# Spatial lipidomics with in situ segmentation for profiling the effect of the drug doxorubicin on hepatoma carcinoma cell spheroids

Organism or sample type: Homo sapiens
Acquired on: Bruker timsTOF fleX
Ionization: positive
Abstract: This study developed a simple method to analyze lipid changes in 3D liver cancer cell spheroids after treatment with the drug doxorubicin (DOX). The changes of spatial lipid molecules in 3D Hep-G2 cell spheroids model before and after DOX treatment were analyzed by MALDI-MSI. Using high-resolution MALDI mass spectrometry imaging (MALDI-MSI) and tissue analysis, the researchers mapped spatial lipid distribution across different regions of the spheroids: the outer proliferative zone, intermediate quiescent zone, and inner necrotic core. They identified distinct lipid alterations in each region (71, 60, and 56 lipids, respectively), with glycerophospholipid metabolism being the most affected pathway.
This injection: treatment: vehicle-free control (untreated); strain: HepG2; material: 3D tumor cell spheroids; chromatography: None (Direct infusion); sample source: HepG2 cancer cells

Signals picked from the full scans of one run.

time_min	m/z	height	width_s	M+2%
1.82	250.916	5.6e3	0	-
1.82	365.013	7.8e3	0	-
1.82	347.003	5.8e3	0	-
1.83	344.965	2.7e4	1	-
1.83	357.973	9.5e3	0	60
1.83	570.918	7.0e3	1	-
1.83	274.039	6.1e3	1	-
1.83	247.084	4.9e3	0	-
1.85	433.233	1.1e4	1	-
1.85	344.965	1.9e4	1	-
1.85	365.013	5.0e3	1	-
1.86	433.233	1.3e4	0	-
1.86	274.270	5.4e3	1	-
1.87	365.013	1.2e4	0	-
1.87	347.003	7.8e3	0	-
1.87	247.085	5.1e3	1	-
1.87	570.918	1.2e4	1	10
1.87	357.973	1.1e4	1	69
1.87	587.920	8.3e3	1	-
1.87	375.983	6.2e3	1	13
1.87	497.982	5.8e3	1	-
1.88	274.270	4.6e3	1	-
1.88	245.041	4.6e3	1	-
1.88	365.013	1.9e4	0	-
1.88	347.003	1.2e4	0	-
1.88	364.005	7.1e3	0	-
1.88	210.988	6.6e3	0	-
1.88	192.978	5.9e3	0	-
1.88	345.995	5.4e3	0	-
1.89	365.013	2.1e4	0	-
1.89	347.002	1.3e4	0	-
1.89	192.977	7.2e3	0	-
1.89	210.988	7.0e3	0	-
1.89	364.005	6.1e3	0	-
1.89	345.995	5.3e3	0	-
1.89	501.027	5.0e3	0	-
1.89	723.934	5.0e3	1	13
1.90	247.085	4.7e3	1	-
1.90	433.233	1.2e4	0	-
1.91	386.995	1.1e4	0	-
1.91	357.973	6.1e3	1	-
1.91	368.984	5.9e3	0	-
1.91	347.003	2.7e4	0	-
1.91	364.005	1.5e4	0	-
1.91	345.995	1.4e4	0	-
1.91	501.028	1.4e4	0	-
1.91	210.988	1.3e4	0	-
1.91	192.977	1.2e4	0	-
1.91	321.024	8.6e3	0	-
1.91	383.024	8.5e3	0	-
1.91	228.998	5.9e3	0	-
1.91	303.013	4.7e3	0	-
1.91	344.965	2.2e4	1	-
1.91	433.233	4.8e3	0	-
1.91	274.270	4.7e3	0	-
1.92	357.973	6.5e3	1	-
1.92	344.965	2.5e4	1	-
1.92	250.916	7.7e3	0	-
1.93	570.918	9.5e3	1	12
1.93	587.920	6.0e3	0	11
1.93	357.973	5.4e3	1	-
1.93	359.972	5.3e3	1	-
1.94	250.916	4.6e3	1	-
1.94	433.233	6.2e3	1	-
1.95	570.918	6.6e3	1	-
1.95	362.973	2.5e4	1	7
1.95	344.965	2.0e4	1	-
1.95	357.973	5.6e3	1	-
1.95	610.610	5.5e3	0	-
1.96	433.233	5.9e3	1	-
1.96	360.701	2.6e4	0	-
1.96	495.708	2.5e4	1	-
1.96	246.806	1.6e4	0	-
1.96	364.810	1.1e4	0	-
1.96	494.715	8.2e3	0	-
1.96	245.798	8.0e3	0	-
1.96	250.916	6.3e3	0	-
1.96	386.811	4.8e3	0	-
1.97	344.965	2.1e4	1	-
1.97	357.973	6.2e3	1	-
1.98	433.233	6.1e3	0	-
1.98	273.035	2.2e4	1	-
1.98	344.965	1.3e4	1	7
1.99	361.967	2.4e4	0	-
1.99	273.036	2.0e4	0	-
1.99	344.965	7.7e3	0	-
2.00	433.233	6.8e3	1	-
2.01	344.965	1.9e4	1	-
2.01	357.973	5.6e3	1	-
2.01	250.915	4.8e3	1	-
2.01	433.233	1.1e4	0	-
2.01	274.270	5.7e3	1	-
2.01	250.916	5.2e3	0	-
2.02	357.973	9.1e3	1	-
2.02	570.918	8.4e3	1	-
2.02	587.921	5.5e3	1	-
2.02	247.085	6.5e3	1	-
2.03	357.973	8.4e3	1	-
2.03	433.234	8.0e3	0	-
2.03	359.972	5.1e3	1	-
2.03	250.916	5.6e3	1	-
2.04	570.918	1.2e4	1	-
2.04	357.973	1.1e4	1	-
2.04	375.983	5.8e3	2	-
2.05	433.233	9.6e3	0	-
2.06	250.915	5.3e3	0	-
2.06	723.934	5.5e3	0	12
2.06	570.918	1.4e4	0	-
2.06	587.921	9.8e3	0	-
2.06	365.013	7.6e3	0	-
2.06	359.972	6.0e3	1	-
2.06	497.982	5.0e3	2	16
2.06	274.270	5.3e3	1	-
2.06	433.233	2.2e4	1	9
2.07	250.916	5.8e3	0	-
2.07	570.918	1.3e4	1	10
2.07	587.921	7.4e3	1	10
2.07	359.972	6.3e3	1	-
2.07	497.981	5.6e3	1	-
2.07	375.983	5.4e3	0	-
2.09	344.965	2.6e4	1	-
2.09	362.973	2.4e4	1	-
2.09	570.918	1.0e4	0	9
2.09	587.921	5.6e3	1	-
2.10	362.973	2.6e4	0	-
2.10	273.035	1.9e4	0	-
2.10	357.973	7.4e3	0	70
2.11	273.035	1.4e4	0	-
2.11	273.035	2.2e4	0	-
2.11	344.965	2.1e4	0	-
2.11	362.973	1.8e4	0	-
2.11	357.972	5.5e3	0	-
2.12	362.973	1.9e4	1	7
2.12	273.035	1.8e4	1	-
2.12	357.973	6.6e3	1	-
2.12	250.916	6.2e3	0	-
2.13	344.965	2.0e4	1	5
2.13	570.918	6.8e3	0	9
2.14	344.964	2.7e4	1	-
2.14	357.973	9.8e3	1	-
2.14	359.972	5.7e3	1	-
2.14	375.983	5.7e3	1	-
2.14	587.921	5.1e3	1	-
2.14	247.085	4.8e3	1	-
2.14	273.035	2.6e4	1	-
2.15	357.973	9.6e3	1	71
2.15	570.918	9.1e3	1	12
2.15	375.983	6.3e3	1	11
2.15	247.085	5.2e3	1	-
2.15	587.921	4.9e3	1	-
2.15	433.233	4.7e3	1	-
2.16	344.965	2.1e4	1	-
2.16	357.973	6.8e3	1	-
2.16	570.918	6.0e3	0	-
2.16	433.233	5.9e3	1	-
2.18	344.965	2.6e4	1	4
2.18	570.918	8.7e3	1	11
2.18	587.921	5.1e3	1	-
2.18	497.982	4.8e3	1	-
2.18	357.973	7.6e3	1	74
2.19	570.918	2.3e4	0	8
2.19	587.921	1.3e4	0	8
2.19	357.973	9.0e3	1	86
2.19	569.911	6.1e3	0	-
2.19	723.934	6.0e3	0	-
2.19	497.982	5.9e3	0	-
2.19	375.983	5.4e3	1	14
2.19	777.853	5.2e3	0	24
2.20	250.916	5.5e3	1	-
2.20	250.916	9.2e3	0	-
2.21	570.918	1.5e4	0	-
2.21	587.921	8.9e3	0	9
2.21	723.935	5.5e3	0	13
2.21	777.853	4.8e3	0	20
2.21	365.013	1.1e4	0	-
2.21	347.003	6.9e3	1	-
2.22	246.806	7.0e3	0	-
2.22	364.810	6.5e3	0	-
2.22	570.918	1.8e4	0	9
2.22	587.920	1.0e4	0	-
2.22	777.853	5.3e3	0	17
2.22	569.911	4.8e3	0	-
2.22	365.013	1.0e4	0	-
2.23	381.813	2.0e4	0	-
2.23	495.708	1.4e4	0	-
2.23	494.715	4.6e3	0	-
2.23	433.233	6.1e3	1	-
2.23	274.270	5.8e3	1	-
2.24	570.918	1.3e4	0	9
2.24	357.973	1.0e4	1	59
2.24	587.921	8.7e3	0	7
2.24	375.983	6.3e3	1	9
2.25	433.233	9.5e3	1	13
2.25	495.708	2.1e4	0	-
2.25	360.701	1.3e4	0	-
2.25	246.806	9.5e3	0	-
2.25	364.810	8.7e3	0	-
2.25	570.918	6.3e3	1	-
2.25	274.270	5.6e3	1	-
2.25	250.915	5.5e3	1	-
2.25	344.965	2.3e4	1	4
2.25	357.973	7.0e3	1	66
2.27	344.965	2.4e4	1	4
2.27	362.973	2.2e4	1	6
2.27	273.035	1.8e4	1	-
2.27	570.919	6.8e3	1	9
2.27	357.973	6.1e3	1	59
2.28	344.965	1.5e4	0	-
2.29	344.965	2.0e4	0	6
2.29	357.973	5.6e3	0	76
2.29	433.233	6.7e3	0	-
2.29	274.270	6.2e3	0	-
2.31	433.233	9.0e3	0	11
2.31	274.270	6.0e3	0	-
2.31	250.915	5.6e3	0	-
2.31	344.965	2.2e4	1	-
2.31	570.918	7.0e3	0	9
2.31	357.973	6.0e3	1	66
2.32	433.233	1.1e4	0	-
2.32	362.973	2.2e4	1	-
2.32	344.965	2.1e4	1	-
2.32	570.918	6.7e3	1	-
2.32	357.972	6.9e3	1	67
2.33	433.233	8.2e3	0	13
2.33	570.918	1.0e4	1	-
2.34	357.973	9.3e3	1	74
2.34	587.921	6.2e3	1	-
2.34	375.983	6.1e3	1	11
2.34	247.085	5.5e3	1	-
2.34	497.981	5.1e3	1	15
2.35	433.233	9.2e3	0	-
2.35	381.813	2.1e4	0	-
2.35	495.708	1.4e4	0	-
2.35	360.701	8.2e3	0	-
2.35	357.973	7.8e3	1	-
2.35	246.806	6.2e3	0	-
2.35	359.972	5.6e3	0	-
2.35	274.270	4.9e3	0	-
2.35	364.810	4.7e3	0	-
2.35	344.965	2.7e4	0	-
2.35	570.918	1.1e4	0	-
2.35	587.921	7.6e3	0	-
2.36	273.035	1.7e4	0	-
2.36	587.921	7.9e3	1	-
2.36	723.934	5.2e3	1	-
2.38	570.918	2.1e4	0	10
2.38	357.973	1.3e4	2	57
2.38	587.921	1.2e4	0	8
2.38	375.983	8.2e3	2	8
2.38	777.853	6.1e3	0	23
2.38	569.911	5.8e3	0	-
2.38	497.982	5.7e3	2	-
2.38	719.940	5.4e3	0	23
2.38	383.949	4.7e3	2	-
2.41	395.111	2.8e4	0	3
2.44	361.967	4.7e3	0	-
2.44	273.035	2.5e4	0	-
2.44	184.070	1.3e4	0	-
2.45	361.967	5.8e3	0	-
2.45	395.111	2.4e4	1	3
2.45	261.084	5.4e3	1	5
2.46	273.035	2.0e4	1	-
2.46	184.070	1.2e4	1	-
2.47	273.035	2.3e4	0	-
2.47	261.084	4.9e3	1	-
2.48	283.057	5.2e3	1	-
2.48	184.070	1.6e4	0	-
2.48	361.967	6.2e3	1	-
2.48	357.973	5.3e3	1	13
2.49	261.084	4.7e3	1	8
2.50	395.111	2.7e4	1	3
2.51	433.233	6.7e3	0	-
2.51	732.544	6.6e3	0	23
2.51	361.967	6.6e3	0	-
2.51	760.574	5.6e3	0	15
2.51	433.233	6.8e3	0	10
2.51	361.967	6.5e3	0	-
2.52	283.057	5.5e3	1	-
2.53	184.070	1.5e4	1	-
2.53	273.035	1.8e4	1	4
2.53	361.967	5.2e3	2	-
2.53	457.013	8.8e3	0	-
2.53	261.084	6.3e3	1	-
2.55	425.121	6.6e3	1	-
2.56	273.035	2.8e4	0	-
2.56	361.967	4.9e3	0	-
2.57	361.967	8.2e3	0	7
2.57	273.035	2.4e4	0	-
2.57	395.111	2.5e4	2	-
2.59	457.013	7.2e3	0	-
2.59	261.084	5.6e3	1	-
2.60	273.035	2.5e4	0	-
2.60	184.070	1.8e4	0	-
2.60	361.967	9.2e3	0	8
2.60	732.544	6.6e3	0	23
2.60	760.575	5.4e3	1	14
2.60	357.973	4.9e3	0	19
2.61	425.121	9.4e3	0	4
2.61	261.084	4.9e3	1	-
2.62	273.035	1.6e4	0	-
2.62	184.070	1.1e4	0	-
2.63	361.967	1.2e4	1	-
2.63	357.973	8.0e3	0	16
2.63	344.964	4.8e3	0	-
2.63	375.983	4.7e3	0	-
2.63	273.035	2.2e4	0	-
2.63	184.070	1.9e4	0	-
2.63	732.544	6.5e3	0	22
2.63	760.575	6.6e3	0	11
2.64	283.057	6.0e3	1	-
2.64	261.084	5.9e3	1	-
2.66	184.070	1.7e4	0	-
2.66	361.967	7.1e3	1	6
2.66	247.084	5.3e3	0	-
2.66	433.233	5.0e3	0	-
2.67	425.121	9.6e3	1	-
2.67	261.084	4.9e3	1	-
2.68	184.070	8.2e3	1	-
2.68	273.035	1.2e4	0	-
2.69	184.070	1.5e4	0	-
2.69	361.967	1.0e4	0	-
2.69	732.544	5.2e3	0	23
2.69	250.915	4.6e3	0	-
2.71	261.084	5.9e3	1	7
2.72	361.967	5.8e3	0	-
2.73	273.035	2.1e4	1	-
2.73	184.070	1.0e4	1	-
2.73	361.967	7.9e3	1	-
2.73	357.973	6.1e3	1	11
2.73	333.014	5.5e3	1	-
2.74	425.121	8.7e3	1	4
2.74	261.084	4.9e3	1	-
2.74	283.057	8.3e3	1	-
2.75	457.013	5.9e3	1	-
2.76	361.967	9.8e3	0	7
2.76	433.233	5.6e3	0	11
2.76	247.084	4.7e3	0	-
2.76	184.070	1.4e4	0	-
2.76	382.820	8.3e3	0	-
2.76	357.972	7.3e3	0	13
2.76	381.813	5.7e3	0	-
2.76	333.014	5.1e3	0	-
2.76	732.544	5.0e3	0	25
2.76	760.575	4.9e3	0	12
2.78	273.035	1.3e4	0	-
2.78	395.111	2.6e4	1	-
2.79	366.104	1.5e4	1	4
2.79	261.084	5.2e3	1	-
2.79	361.967	6.9e3	0	-
2.80	184.070	1.4e4	1	-
2.80	361.967	1.2e4	0	7
2.80	433.233	6.9e3	1	9
2.80	333.014	6.2e3	1	-
2.81	425.121	7.7e3	1	-
2.81	283.057	1.1e4	1	-
2.82	396.114	7.6e3	1	-
2.82	261.084	5.6e3	1	6
2.83	283.065	5.4e3	1	-
2.83	203.049	4.9e3	1	-
2.83	184.070	1.4e4	0	-
2.83	361.967	1.2e4	0	7
2.83	433.233	4.9e3	0	-
2.83	344.965	5.2e3	0	-
2.84	184.070	2.0e4	0	-
2.84	361.967	9.3e3	0	-
2.84	760.575	6.1e3	0	10
2.84	732.544	5.7e3	0	26
2.84	357.973	5.4e3	0	18
2.84	333.014	5.3e3	0	-
2.85	261.084	4.8e3	1	-
2.85	273.035	9.6e3	1	-
2.85	395.111	2.5e4	1	3
2.87	184.070	1.3e4	0	2
2.87	433.233	8.1e3	0	11
2.87	361.967	1.2e4	1	6
2.87	357.973	6.2e3	0	14
2.87	247.085	4.8e3	0	-
2.87	732.544	4.6e3	1	-
2.87	333.014	5.0e3	0	-
2.89	425.121	1.0e4	1	4
2.89	261.084	5.1e3	2	7
2.89	283.057	6.6e3	1	-
2.91	184.070	2.0e4	0	-
2.91	273.035	2.6e4	0	-
2.91	361.967	1.0e4	0	6
2.91	357.973	5.9e3	0	16
2.92	361.967	6.1e3	0	-
2.92	184.070	2.6e4	0	-
2.92	273.035	2.5e4	0	-
2.92	760.575	6.9e3	0	11
2.92	732.544	6.4e3	1	20
2.93	273.035	7.4e3	0	-
2.94	395.111	1.8e4	0	4
2.94	261.084	4.7e3	0	7
2.95	184.070	2.2e4	1	2
2.95	732.544	1.0e4	1	21
2.95	760.575	8.5e3	1	13
2.95	433.233	5.9e3	1	-
2.95	758.560	5.3e3	1	-
2.95	247.084	5.4e3	0	-
